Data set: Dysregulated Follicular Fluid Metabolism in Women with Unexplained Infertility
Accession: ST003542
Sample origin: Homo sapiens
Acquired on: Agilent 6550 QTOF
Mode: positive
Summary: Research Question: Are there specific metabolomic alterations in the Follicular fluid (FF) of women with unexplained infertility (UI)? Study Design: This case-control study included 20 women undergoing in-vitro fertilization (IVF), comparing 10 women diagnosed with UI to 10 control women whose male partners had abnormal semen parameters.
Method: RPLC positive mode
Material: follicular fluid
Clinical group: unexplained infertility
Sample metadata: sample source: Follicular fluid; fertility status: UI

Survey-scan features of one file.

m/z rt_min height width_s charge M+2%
493.317 13.29 2.2e3 221 - -
333.332 13.29 2.2e3 19 - -
482.400 13.29 2.1e3 30 - -
419.312 13.36 1.1e4 286 - -
352.231 13.36 2.3e3 231 - -
702.556 13.36 2.3e3 27 - -
272.257 13.36 2.0e3 60 - -
600.550 13.42 4.3e3 270 - -
798.738 13.42 3.1e3 246 - -
438.345 13.42 2.6e3 259 - -
662.479 13.42 2.4e3 259 - -
657.581 13.49 8.0e3 274 - -
810.673 13.49 3.2e3 191 - -
714.647 13.49 3.1e3 250 - -
217.104 13.49 3.0e3 240 - -
938.809 13.49 2.3e3 187 - -
686.619 13.55 3.2e3 261 - -
764.670 13.55 2.1e3 32 - -
280.161 13.55 1.9e3 29 - -
783.721 13.63 4.8e3 258 - -
729.600 13.63 3.9e3 266 - -
250.085 13.63 2.2e3 106 - -
744.620 13.70 4.1e3 20 - -
165.089 13.70 3.4e3 265 - -
658.515 13.70 2.5e3 241 - -
794.718 13.75 1.1e4 266 - -
768.702 13.75 1.1e4 266 - -
797.737 13.75 8.3e3 266 - -
730.604 13.75 3.7e3 258 - -
710.627 13.75 3.4e3 262 - -
781.706 13.75 3.2e3 239 - -
113.059 13.75 2.4e3 41 - -
992.948 13.75 1.9e3 44 - -
634.377 13.82 2.9e3 246 - -
482.401 13.82 2.5e3 192 - -
990.935 13.82 2.3e3 206 - -
698.624 13.91 3.2e3 203 - -
158.095 13.91 2.4e3 33 - -
974.798 13.91 1.9e3 128 - -
782.717 13.96 8.7e3 266 - -
612.626 13.96 4.8e3 257 - -
744.573 13.96 2.6e3 36 - -
598.538 13.96 2.2e3 248 - -
824.685 13.96 2.2e3 127 - -
882.757 13.96 2.1e3 93 - -
209.152 13.96 1.9e3 32 - -
866.809 14.03 1.2e4 279 - -
744.629 14.03 3.9e3 36 - -
395.360 14.03 2.7e3 217 - -
283.173 14.03 2.5e3 272 - -
837.768 14.09 1.3e4 263 - -
792.702 14.09 5.1e3 269 1 -
726.653 14.09 2.9e3 253 - -
988.920 14.09 2.5e3 212 - -
949.893 14.09 2.1e3 183 - -
397.181 14.09 2.1e3 155 - -
811.752 14.17 9.1e3 269 - -
713.644 14.17 8.7e3 266 - -
607.387 14.17 2.5e3 192 - -
468.299 14.17 2.0e3 77 - -
338.227 14.17 1.9e3 32 - -
638.651 14.23 1.2e4 261 - -
780.702 14.23 5.4e3 262 - -
493.404 14.23 3.6e3 270 - -
141.030 14.23 2.6e3 73 - -
868.815 14.23 2.5e3 205 - -
193.121 14.23 2.5e3 255 - -
854.734 14.23 2.4e3 198 - -
532.410 14.23 2.4e3 164 - -
740.671 14.30 1.2e4 266 - -
806.717 14.30 7.1e3 266 1 -
632.433 14.30 2.3e3 180 - -
620.432 14.30 2.2e3 163 - -
235.131 14.36 4.2e3 274 - -
946.864 14.36 2.6e3 202 - -
242.127 14.36 2.4e3 234 - -
923.876 14.36 1.9e3 80 - -
539.538 14.44 7.5e3 282 - -
944.847 14.44 2.8e3 216 - -
958.871 14.44 2.3e3 198 - -
866.738 14.50 3.5e3 207 - -
942.829 14.50 3.1e3 224 - -
297.215 14.57 7.3e3 311 - -
567.569 14.57 6.9e3 278 - -
826.769 14.57 4.1e3 294 - -
328.211 14.57 2.8e3 28 - -
257.188 14.57 2.7e3 244 - -
941.821 14.57 2.2e3 179 - -
422.381 14.63 4.2e3 261 - -
416.282 14.63 2.9e3 246 - -
767.690 14.63 2.6e3 242 - -
702.556 14.63 2.6e3 77 - -
441.296 14.63 2.1e3 110 - -
622.613 14.63 1.8e3 24 - -
855.737 14.63 1.7e3 41 - -
249.183 14.71 8.7e3 264 - -
755.690 14.71 2.0e3 158 - -
467.408 14.71 2.0e3 53 - -
868.748 14.77 2.7e3 229 - -
771.647 14.85 3.5e3 253 - -
921.859 14.85 2.4e3 209 - -
770.706 14.85 2.2e3 179 - -
123.080 14.85 2.2e3 95 - -
744.571 14.85 2.1e3 25 - -
867.740 14.85 1.9e3 28 - -
687.554 14.85 1.9e3 45 - -
992.949 14.85 1.8e3 50 - -
416.217 14.85 1.8e3 50 - -
809.737 14.90 7.9e3 266 - -
895.840 14.90 3.1e3 220 - -
642.561 14.90 2.9e3 135 - -
976.919 14.90 2.6e3 220 - -
978.934 14.90 2.4e3 212 - -
151.111 14.90 2.1e3 33 - -
313.272 14.90 1.8e3 47 - -
839.783 14.99 1.1e4 263 1 -
694.490 14.99 2.5e3 215 - -
240.179 14.99 2.3e3 180 - -
752.670 14.99 2.2e3 159 - -
614.480 14.99 2.2e3 223 - -
179.070 14.99 2.0e3 99 - -
825.768 15.05 1.3e4 294 - -
826.704 15.05 3.3e3 246 - -
510.434 15.05 3.2e3 256 - -
746.576 15.05 2.9e3 275 - -
858.663 15.05 2.3e3 184 - -
472.434 15.05 2.1e3 61 - -
329.156 15.05 2.0e3 33 - -
836.690 15.05 1.9e3 80 - -
784.660 15.12 9.2e3 266 - -
281.293 15.12 5.3e3 282 - -
195.121 15.12 3.0e3 271 - -
961.893 15.12 1.8e3 47 - -
443.332 15.12 1.8e3 55 - -
745.621 15.18 2.1e3 38 - -
272.257 15.18 2.0e3 66 - -
560.410 15.18 2.0e3 47 - -
312.359 15.18 1.9e3 72 - -
159.156 15.27 3.8e3 283 - -
466.378 15.27 2.2e3 156 - -
239.147 15.33 3.7e3 274 - -
532.379 15.33 2.4e3 156 - -
530.401 15.33 1.9e3 93 - -
710.513 15.41 6.6e3 275 - -
167.069 15.41 5.0e3 275 - -
772.655 15.41 4.3e3 159 - -
280.160 15.41 2.1e3 61 - -
977.924 15.41 2.0e3 35 - -
670.593 15.47 3.4e3 257 - -
406.277 15.47 2.8e3 268 - -
644.498 15.47 2.5e3 244 - -
953.820 15.47 1.7e3 34 - -
164.929 15.56 2.5e3 187 - -
702.580 15.56 2.5e3 72 - -
769.705 15.62 5.7e3 262 - -
328.229 15.62 5.4e3 270 - -
754.685 15.62 4.4e3 256 - -
688.510 15.62 1.9e3 139 - -
266.091 15.62 1.8e3 59 - -
568.569 15.70 3.4e3 264 - -
468.387 15.70 1.9e3 127 - -
618.419 15.70 1.8e3 68 - -
743.620 15.76 4.0e3 229 - -
625.637 15.76 2.9e3 204 - -
594.596 15.84 7.3e3 278 - -
766.687 15.84 5.0e3 262 - -
716.532 15.84 3.8e3 253 - -
349.181 15.84 2.7e3 159 - -
784.721 15.84 2.0e3 60 - -
113.132 15.84 1.9e3 81 - -
474.285 15.84 1.8e3 38 - -
639.654 15.90 5.5e3 264 - -
885.758 15.90 2.2e3 221 - -
824.689 15.90 2.1e3 42 - -
798.675 15.98 4.4e3 259 - -
584.468 15.98 3.2e3 261 - -
715.587 15.98 3.2e3 237 - -
844.731 15.98 2.5e3 46 - -
963.909 15.98 2.4e3 215 - -
554.459 15.98 2.3e3 223 - -
486.374 15.98 1.9e3 110 - -
742.620 16.04 8.4e3 274 - -
864.722 16.04 2.5e3 115 - -
648.462 16.04 2.3e3 231 - -
778.686 16.04 2.2e3 187 - -
250.085 16.04 2.0e3 91 - -
745.632 16.04 1.9e3 43 - -
756.631 16.13 7.1e3 266 1 -
867.813 16.13 6.4e3 279 - -
770.644 16.13 6.1e3 266 - -
722.515 16.13 4.3e3 302 - -
149.095 16.13 3.7e3 237 - -
305.156 16.13 3.1e3 250 - -
526.429 16.13 2.8e3 255 - -
243.173 16.13 2.6e3 246 - -
209.152 16.13 2.2e3 77 - -
467.409 16.13 2.2e3 73 - -
322.316 16.13 2.1e3 127 - -
361.325 16.13 1.8e3 34 - -
714.584 16.19 6.6e3 261 - -
